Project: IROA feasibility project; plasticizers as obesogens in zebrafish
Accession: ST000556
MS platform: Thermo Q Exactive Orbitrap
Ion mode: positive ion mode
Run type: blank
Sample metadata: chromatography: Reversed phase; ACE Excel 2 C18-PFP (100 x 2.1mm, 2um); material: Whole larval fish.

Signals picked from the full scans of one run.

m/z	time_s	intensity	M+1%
90.506	675	5.4e4	-
79.018	676	3.0e5	-
83.517	676	4.9e4	-
168.085	676	6.9e4	18
215.163	677	3.3e5	14
237.145	677	3.2e5	12
197.153	677	1.6e5	13
83.517	677	5.8e4	-
90.548	677	5.5e4	-
195.174	678	4.0e4	-
102.007	678	7.2e4	-
89.507	678	1.2e5	-
178.035	678	9.3e4	-
149.521	678	3.9e4	-
293.135	678	7.8e4	-
312.140	678	5.4e4	-
244.226	678	4.5e4	-
201.112	679	5.5e4	-
99.014	679	4.1e4	-
89.507	679	1.1e5	-
99.014	680	4.0e4	-
307.150	681	5.6e4	25
266.152	681	7.6e4	-
211.169	681	3.7e4	-
251.181	682	1.4e5	-
102.008	682	8.0e4	-
141.127	682	4.7e4	-
83.517	682	4.3e4	-
281.171	682	9.1e4	17
169.122	682	8.2e4	-
90.506	682	6.0e4	-
268.187	682	5.9e4	-
123.116	682	3.6e4	-
83.517	683	5.7e4	-
89.507	684	1.2e5	-
102.062	684	6.8e4	-
73.532	684	6.0e4	-
90.550	684	4.5e4	-
369.189	684	7.8e4	14
215.163	684	6.3e4	-
331.248	684	5.7e4	24
163.093	684	4.4e4	-
205.179	685	9.3e4	13
273.253	685	6.1e4	-
225.195	685	2.5e5	-
353.229	685	5.8e4	-
363.121	685	4.1e4	-
290.126	685	6.6e4	-
193.158	685	3.7e4	-
89.507	685	1.2e5	-
124.515	685	9.6e4	-
181.122	685	9.0e4	-
856.324	685	5.3e4	-
881.315	685	5.1e4	-
261.031	685	3.8e4	-
74.023	685	3.7e4	-
223.096	686	2.8e5	13
185.060	686	2.6e5	21
135.557	686	6.8e4	-
98.096	686	6.2e4	-
167.143	686	5.5e4	-
245.059	686	5.1e4	-
597.215	686	2.5e5	31
107.049	686	2.3e5	7
141.044	686	1.9e5	-
77.038	686	1.9e5	-
91.053	686	1.8e5	-
333.583	686	1.7e5	56
834.346	686	1.6e5	44
569.218	686	1.5e5	39
345.112	686	1.4e5	-
361.613	686	1.1e5	50
389.645	686	1.1e5	54
330.076	686	1.0e5	-
884.328	686	8.8e4	47
386.138	686	8.4e4	-
862.347	686	7.5e4	-
104.062	686	7.4e4	-
878.308	686	6.6e4	-
121.077	686	6.1e4	-
550.241	686	5.3e4	81
469.162	686	5.2e4	-
311.196	686	5.1e4	-
121.065	686	5.0e4	-
172.045	686	4.8e4	-
553.249	686	4.5e4	-
166.293	686	4.2e4	-
147.063	686	4.2e4	-
172.152	686	3.9e4	-
350.090	686	3.7e4	-
123.033	686	1.8e5	-
289.049	686	1.7e5	-
190.086	686	1.7e5	-
249.563	686	1.4e5	-
257.081	686	1.1e5	-
79.054	686	1.1e5	-
151.533	686	1.1e5	-
133.520	686	9.7e4	-
142.525	686	9.7e4	-
205.573	686	8.3e4	-
